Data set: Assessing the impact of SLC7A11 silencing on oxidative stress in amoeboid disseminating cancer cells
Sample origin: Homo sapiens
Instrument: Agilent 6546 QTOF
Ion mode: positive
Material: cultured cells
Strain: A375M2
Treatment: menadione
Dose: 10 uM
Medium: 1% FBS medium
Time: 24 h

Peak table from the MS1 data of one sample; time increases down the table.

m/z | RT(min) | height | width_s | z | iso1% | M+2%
343.986 | 9.27 | 1.8e4 | 14 | - | - | -
472.153 | 9.27 | 1.7e4 | 6 | 1 | 45 | 23
134.059 | 9.27 | 1.6e4 | 6 | - | - | -
119.048 | 9.27 | 1.5e4 | 5 | - | - | -
143.996 | 9.27 | 1.1e4 | 16 | - | - | -
664.093 | 9.27 | 1.0e4 | 7 | 1 | 42 | -
380.957 | 9.27 | 9.3e3 | 14 | - | - | -
472.166 | 9.27 | 9.2e3 | 6 | - | - | -
718.981 | 9.27 | 7.0e3 | 5 | - | - | -
142.014 | 9.27 | 6.6e3 | 16 | - | - | -
1265.750 | 9.27 | 6.4e3 | 6 | 1 | 67 | -
543.018 | 9.27 | 6.2e3 | 6 | - | - | -
708.053 | 9.27 | 5.4e3 | 4 | - | - | -
740.961 | 9.27 | 5.2e3 | 5 | - | - | -
675.151 | 9.27 | 5.2e3 | 5 | - | - | -
681.168 | 9.29 | 2.1e4 | 6 | 1 | 35 | -
242.915 | 9.29 | 2.0e4 | 17 | - | - | -
145.068 | 9.29 | 1.6e4 | 14 | 1 | 20 | -
516.128 | 9.29 | 1.2e4 | 7 | - | - | -
311.155 | 9.29 | 1.0e4 | 5 | - | - | -
686.073 | 9.29 | 9.8e3 | 5 | - | - | -
333.070 | 9.29 | 7.5e3 | 14 | - | - | -
846.206 | 9.31 | 1.4e4 | 6 | 1 | 38 | -
926.587 | 9.31 | 1.1e4 | 8 | 1 | 49 | -
409.180 | 9.31 | 1.1e4 | 6 | - | - | -
356.141 | 9.31 | 7.0e3 | 7 | - | - | -
150.074 | 9.31 | 6.9e3 | 13 | - | - | -
440.858 | 9.31 | 6.9e3 | 17 | - | - | -
342.998 | 9.31 | 6.6e3 | 14 | - | - | -
1011.244 | 9.31 | 6.2e3 | 6 | - | - | -
364.979 | 9.31 | 6.0e3 | 14 | - | - | -
610.806 | 9.31 | 5.8e3 | 9 | - | - | -
328.065 | 9.31 | 5.7e3 | 11 | - | - | -
100.010 | 9.32 | 3.3e4 | 14 | - | - | -
253.061 | 9.32 | 3.2e4 | 13 | 1 | 15 | -
127.064 | 9.32 | 1.9e4 | 15 | - | - | -
112.977 | 9.32 | 9.9e3 | 16 | - | - | -
112.006 | 9.32 | 9.3e3 | 16 | - | - | -
533.936 | 9.32 | 9.3e3 | 11 | - | - | -
507.074 | 9.32 | 7.4e3 | 13 | - | - | -
126.042 | 9.32 | 6.7e3 | 13 | - | - | -
632.784 | 9.32 | 5.8e3 | 13 | - | - | -
330.063 | 9.32 | 5.1e3 | 10 | - | - | -
204.001 | 9.34 | 3.1e4 | 10 | 1 | 9 | 13
144.038 | 9.34 | 2.8e4 | 12 | - | - | -
523.005 | 9.34 | 2.6e4 | 13 | 1 | 36 | 30
566.975 | 9.34 | 1.6e4 | 15 | - | - | -
714.939 | 9.34 | 1.4e4 | 12 | 1 | 22 | -
202.923 | 9.34 | 1.4e4 | 22 | - | - | -
424.287 | 9.34 | 1.1e4 | 10 | - | - | -
571.882 | 9.34 | 1.0e4 | 13 | - | - | -
534.079 | 9.34 | 9.9e3 | 7 | - | - | -
621.862 | 9.34 | 8.0e3 | 12 | - | - | -
610.803 | 9.34 | 5.9e3 | 27 | - | - | -
303.060 | 9.34 | 5.7e3 | 14 | - | - | -
720.944 | 9.34 | 5.6e3 | 9 | - | - | -
550.999 | 9.34 | 5.6e3 | 14 | - | - | -
502.035 | 9.34 | 5.3e3 | 7 | - | - | -
682.034 | 9.36 | 2.4e4 | 13 | 1 | 28 | -
182.019 | 9.36 | 1.8e4 | 14 | - | - | -
100.027 | 9.36 | 1.6e4 | 15 | - | - | -
555.915 | 9.36 | 1.4e4 | 12 | - | - | -
736.919 | 9.36 | 1.3e4 | 12 | 1 | 26 | -
341.040 | 9.36 | 7.1e3 | 11 | - | - | -
1013.222 | 9.36 | 6.9e3 | 5 | - | - | -
593.862 | 9.36 | 6.8e3 | 14 | - | - | -
531.005 | 9.36 | 6.6e3 | 9 | - | - | -
655.133 | 9.36 | 6.5e3 | 14 | 1 | 67 | -
220.943 | 9.36 | 6.5e3 | 7 | - | - | -
699.117 | 9.36 | 6.2e3 | 6 | - | - | -
361.966 | 9.36 | 6.1e3 | 12 | - | - | -
752.885 | 9.36 | 5.8e3 | 14 | - | - | -
769.825 | 9.36 | 5.4e3 | 9 | - | - | -
780.881 | 9.36 | 5.3e3 | 13 | - | - | -
101.011 | 9.36 | 5.1e3 | 15 | - | - | -
381.941 | 9.36 | 5.1e3 | 14 | - | - | -
609.828 | 9.36 | 5.1e3 | 16 | - | - | -
329.061 | 9.37 | 2.7e4 | 11 | - | - | -
512.088 | 9.37 | 2.7e4 | 13 | 1 | 27 | -
331.085 | 9.37 | 1.7e4 | 14 | 1 | 25 | -
577.898 | 9.37 | 1.6e4 | 13 | - | - | -
363.989 | 9.37 | 1.4e4 | 13 | - | - | -
102.090 | 9.37 | 1.4e4 | 6 | - | - | -
365.967 | 9.37 | 1.4e4 | 14 | - | - | -
434.842 | 9.37 | 1.4e4 | 29 | - | - | -
369.040 | 9.37 | 1.2e4 | 9 | - | - | -
167.058 | 9.37 | 9.1e3 | 12 | - | - | -
474.117 | 9.37 | 8.0e3 | 12 | - | - | -
668.045 | 9.37 | 7.7e3 | 11 | - | - | -
253.540 | 9.37 | 7.6e3 | 12 | - | - | -
758.900 | 9.37 | 6.8e3 | 12 | - | - | -
192.032 | 9.37 | 6.5e3 | 14 | - | - | -
842.168 | 9.37 | 6.3e3 | 9 | 1 | 50 | -
719.980 | 9.37 | 6.2e3 | 14 | - | - | -
738.029 | 9.37 | 5.9e3 | 9 | - | - | -
791.805 | 9.37 | 5.4e3 | 7 | - | - | -
786.898 | 9.37 | 5.3e3 | 12 | - | - | -
501.031 | 9.39 | 3.2e4 | 12 | 1 | 21 | -
341.996 | 9.39 | 3.0e4 | 13 | - | - | -
490.095 | 9.39 | 3.0e4 | 13 | 1 | 31 | 23
385.970 | 9.39 | 2.3e4 | 14 | - | - | -
265.101 | 9.39 | 2.1e4 | 13 | - | - | -
544.992 | 9.39 | 2.0e4 | 14 | 1 | 22 | -
363.978 | 9.39 | 1.8e4 | 14 | - | - | -
677.127 | 9.39 | 1.8e4 | 10 | 1 | 36 | -
452.147 | 9.39 | 1.6e4 | 12 | 1 | 36 | 28
407.954 | 9.39 | 1.4e4 | 14 | - | - | -
615.203 | 9.39 | 1.4e4 | 10 | - | - | -
599.880 | 9.39 | 1.4e4 | 12 | - | - | -
637.184 | 9.39 | 1.3e4 | 7 | 1 | 28 | -
396.895 | 9.39 | 1.1e4 | 16 | - | - | -
661.150 | 9.39 | 1.0e4 | 13 | 1 | 49 | 21
732.012 | 9.39 | 9.0e3 | 13 | - | - | -
418.876 | 9.39 | 8.7e3 | 16 | - | - | -
704.009 | 9.39 | 8.6e3 | 14 | 1 | 37 | -
572.991 | 9.39 | 7.7e3 | 12 | - | - | -
710.022 | 9.39 | 5.6e3 | 12 | - | - | -
336.053 | 9.39 | 5.5e3 | 13 | - | - | -
189.041 | 9.39 | 5.5e3 | 14 | - | - | -
275.144 | 9.39 | 5.3e3 | 4 | - | - | -
764.914 | 9.39 | 5.2e3 | 13 | - | - | -
802.866 | 9.39 | 5.2e3 | 10 | - | - | -
348.112 | 9.39 | 5.1e3 | 6 | - | - | -
401.937 | 9.41 | 2.2e4 | 16 | - | - | -
128.001 | 9.41 | 2.2e4 | 16 | - | - | -
496.111 | 9.41 | 2.1e4 | 13 | 1 | 33 | -
168.050 | 9.41 | 1.5e4 | 19 | - | - | -
399.124 | 9.41 | 9.5e3 | 5 | - | - | -
287.083 | 9.41 | 9.2e3 | 15 | 1 | 27 | 27
344.041 | 9.41 | 8.7e3 | 12 | - | - | -
671.110 | 9.41 | 7.9e3 | 13 | - | - | -
842.161 | 9.41 | 6.0e3 | 11 | 1 | 52 | -
747.978 | 9.41 | 5.9e3 | 18 | - | - | -
406.168 | 9.41 | 5.7e3 | 5 | - | - | -
187.095 | 9.42 | 8.0e3 | 6 | - | - | -
560.958 | 9.42 | 7.0e3 | 14 | - | - | -
441.329 | 9.42 | 6.5e3 | 4 | - | - | -
377.142 | 9.42 | 6.3e3 | 6 | - | - | -
114.090 | 9.44 | 1.8e4 | 8 | - | - | -
407.185 | 9.44 | 1.3e4 | 7 | 1 | 25 | -
278.183 | 9.44 | 1.0e4 | 5 | - | - | -
374.213 | 9.44 | 7.5e3 | 5 | - | - | -
982.576 | 9.46 | 2.2e4 | 7 | 1 | 63 | 22
739.185 | 9.46 | 1.2e4 | 5 | - | - | -
298.868 | 9.46 | 7.5e3 | 6 | - | - | -
488.130 | 9.46 | 7.5e3 | 5 | - | - | -
1026.603 | 9.47 | 1.6e4 | 5 | - | - | -
491.791 | 9.47 | 9.5e3 | 8 | 2 | 61 | -
729.411 | 9.47 | 8.8e3 | 6 | 1 | 44 | -
117.930 | 9.47 | 5.3e3 | 10 | - | - | -
372.119 | 9.49 | 2.7e4 | 6 | 1 | 16 | -
311.155 | 9.49 | 2.0e4 | 4 | - | - | -
696.533 | 9.49 | 1.7e4 | 5 | 1 | 54 | -
351.090 | 9.49 | 1.4e4 | 6 | 1 | 24 | -
521.035 | 9.49 | 1.2e4 | 6 | - | - | -
251.100 | 9.49 | 1.2e4 | 6 | - | - | -
249.155 | 9.49 | 1.1e4 | 26 | - | - | -
345.075 | 9.49 | 9.5e3 | 6 | - | - | -
1309.778 | 9.49 | 8.1e3 | 12 | 1 | 74 | 38
970.031 | 9.49 | 7.7e3 | 20 | - | - | -
106.064 | 9.49 | 6.9e3 | 7 | - | - | -
279.131 | 9.49 | 6.1e3 | 5 | - | - | -
779.107 | 9.49 | 5.2e3 | 19 | - | - | -
119.048 | 9.51 | 1.9e4 | 6 | - | - | -
120.043 | 9.51 | 1.7e4 | 6 | - | - | -
635.227 | 9.51 | 1.6e4 | 5 | 1 | 38 | -
147.043 | 9.51 | 1.2e4 | 6 | - | - | -
796.979 | 9.51 | 9.3e3 | 9 | 2 | 124 | -
105.044 | 9.51 | 7.9e3 | 5 | - | - | -
108.055 | 9.51 | 7.8e3 | 6 | - | - | -
531.655 | 9.51 | 7.1e3 | 8 | 3 | 103 | -
146.058 | 9.51 | 7.1e3 | 6 | - | - | -
118.064 | 9.51 | 6.5e3 | 5 | - | - | -
932.082 | 9.51 | 6.0e3 | 20 | - | - | -
781.975 | 9.52 | 2.3e4 | 10 | 2 | 84 | -
948.052 | 9.52 | 1.5e4 | 17 | - | - | -
521.654 | 9.52 | 1.5e4 | 11 | 1 | 29 | -
655.894 | 9.52 | 1.3e4 | 11 | - | - | -
902.246 | 9.52 | 1.0e4 | 5 | - | - | -
500.267 | 9.52 | 8.7e3 | 6 | - | - | -
522.321 | 9.52 | 8.2e3 | 13 | 3 | 53 | -
1562.942 | 9.52 | 8.0e3 | 10 | 1 | 87 | 44
453.205 | 9.52 | 5.8e3 | 6 | - | - | -
392.139 | 9.54 | 3.1e4 | 5 | 1 | 23 | -
468.313 | 9.54 | 2.1e4 | 10 | 1 | 33 | -
756.116 | 9.54 | 1.7e4 | 18 | 1 | 55 | -
504.202 | 9.54 | 8.9e3 | 6 | - | - | -
432.276 | 9.54 | 8.9e3 | 6 | - | - | -
1175.283 | 9.54 | 5.8e3 | 15 | - | - | -
160.021 | 9.54 | 5.8e3 | 10 | - | - | -
391.741 | 9.54 | 5.5e3 | 15 | - | - | -
169.132 | 9.56 | 1.9e4 | 5 | - | - | -
643.411 | 9.56 | 8.1e3 | 8 | - | - | -
748.357 | 9.56 | 8.0e3 | 14 | 1 | 31 | -
1351.241 | 9.56 | 7.5e3 | 14 | 1 | 65 | 56
281.079 | 9.56 | 6.5e3 | 5 | - | - | -
313.082 | 9.56 | 6.4e3 | 13 | - | - | -
457.041 | 9.56 | 6.0e3 | 5 | - | - | -
155.080 | 9.56 | 5.9e3 | 8 | - | - | -
101.070 | 9.56 | 5.4e3 | 7 | - | - | -
